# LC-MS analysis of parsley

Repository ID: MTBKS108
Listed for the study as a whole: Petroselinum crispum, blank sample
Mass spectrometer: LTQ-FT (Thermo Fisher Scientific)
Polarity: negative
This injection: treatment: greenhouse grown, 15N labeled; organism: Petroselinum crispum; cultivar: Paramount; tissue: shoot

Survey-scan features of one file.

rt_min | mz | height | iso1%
48.17 | 1300.7046 | 2.0e4 | -
48.21 | 736.7516 | 3.5e4 | -
48.21 | 777.2241 | 2.1e4 | -
48.21 | 1227.8810 | 1.8e4 | -
48.25 | 613.9335 | 4.1e4 | -
48.25 | 480.4732 | 3.8e4 | -
48.25 | 1300.9634 | 2.9e4 | -
48.25 | 409.2911 | 1.9e4 | -
48.29 | 736.7230 | 4.2e4 | -
48.29 | 1105.0695 | 3.3e4 | -
48.29 | 269.0460 | 3.1e4 | -
48.29 | 480.4858 | 2.0e4 | -
48.29 | 649.1013 | 2.0e4 | -
48.32 | 526.2540 | 5.9e4 | -
48.32 | 581.6478 | 5.8e4 | -
48.32 | 650.0760 | 5.4e4 | -
48.32 | 1301.2071 | 5.2e4 | -
48.32 | 613.9603 | 4.9e4 | -
48.32 | 1255.3020 | 4.9e4 | 63
48.32 | 552.5649 | 3.6e4 | -
48.32 | 442.0548 | 2.9e4 | -
48.32 | 649.1096 | 2.5e4 | 62
48.32 | 1299.1267 | 1.9e4 | 70
48.32 | 381.0814 | 1.8e4 | -
48.32 | 356.4982 | 1.6e4 | -
48.36 | 605.1368 | 7.6e4 | -
48.36 | 1299.6271 | 7.3e4 | 128
48.36 | 1381.3209 | 4.5e4 | -
48.36 | 1004.6141 | 2.4e4 | -
48.40 | 613.9393 | 4.8e4 | -
48.40 | 650.1233 | 3.1e4 | 39
48.40 | 789.3483 | 2.7e4 | -
48.40 | 1227.8492 | 1.8e4 | -
48.44 | 581.6328 | 6.2e4 | -
48.44 | 526.2398 | 5.5e4 | -
48.44 | 650.0581 | 5.3e4 | -
48.44 | 480.4801 | 4.2e4 | -
48.44 | 552.5516 | 3.6e4 | -
48.44 | 442.0416 | 2.6e4 | -
48.44 | 409.3002 | 2.4e4 | -
48.44 | 502.3160 | 2.0e4 | -
48.44 | 381.0715 | 2.0e4 | -
48.44 | 259.8668 | 1.8e4 | -
48.44 | 1302.2066 | 1.7e4 | -
48.48 | 1300.6292 | 4.4e4 | -
48.48 | 690.6856 | 3.6e4 | -
48.48 | 1302.2368 | 2.8e4 | -
48.48 | 850.0645 | 2.8e4 | -
48.48 | 920.8999 | 2.1e4 | -
48.51 | 581.6175 | 4.6e4 | -
48.51 | 650.0386 | 3.9e4 | -
48.51 | 552.5401 | 3.0e4 | -
48.54 | 526.2291 | 5.2e4 | -
48.54 | 690.6698 | 3.3e4 | -
48.54 | 567.3391 | 2.4e4 | 33
48.54 | 789.3367 | 2.0e4 | -
48.54 | 920.8885 | 1.8e4 | -
48.57 | 613.9452 | 4.1e4 | -
48.57 | 443.1926 | 3.1e4 | -
48.57 | 489.1981 | 3.1e4 | 30
48.61 | 1299.7270 | 6.5e4 | 46
48.61 | 635.3319 | 3.3e4 | -
48.61 | 1300.9612 | 1.7e4 | -
48.64 | 785.3452 | 4.7e4 | 26
48.64 | 1093.3423 | 3.0e4 | 67
48.64 | 974.1797 | 2.5e4 | 111
48.64 | 1111.2579 | 1.8e4 | -
48.68 | 581.5990 | 4.0e4 | -
48.68 | 526.2122 | 3.7e4 | -
48.68 | 736.6914 | 2.1e4 | -
48.68 | 741.3554 | 1.9e4 | -
48.72 | 605.1371 | 6.6e4 | 34
48.72 | 269.0460 | 2.7e4 | -
48.72 | 523.1830 | 2.5e4 | -
48.72 | 442.0245 | 2.3e4 | -
48.72 | 613.2511 | 1.7e4 | -
48.72 | 1182.3009 | 1.7e4 | 107
48.72 | 129.8309 | 1.6e4 | -
48.77 | 526.2183 | 4.3e4 | -
48.77 | 777.2249 | 4.1e4 | 44
48.77 | 581.6069 | 4.1e4 | -
48.77 | 1183.2447 | 3.4e4 | 73
48.77 | 929.4249 | 2.9e4 | 60
48.77 | 480.4624 | 2.5e4 | -
48.77 | 1019.3403 | 2.2e4 | 74
48.81 | 695.3501 | 6.7e4 | 30
48.81 | 1141.3636 | 3.5e4 | -
48.81 | 533.0944 | 3.2e4 | -
48.81 | 945.3615 | 2.7e4 | 43
48.81 | 489.1046 | 2.7e4 | -
48.81 | 1105.0281 | 2.2e4 | -
48.81 | 480.4528 | 1.7e4 | -
48.84 | 491.2139 | 7.4e4 | 30
48.84 | 526.2326 | 4.1e4 | -
48.84 | 1381.3019 | 3.4e4 | -
48.84 | 690.6767 | 3.1e4 | -
48.84 | 1209.3532 | 3.0e4 | 66
48.84 | 1213.2555 | 2.9e4 | 55
48.84 | 552.5422 | 2.6e4 | -
48.84 | 675.1938 | 1.7e4 | 43
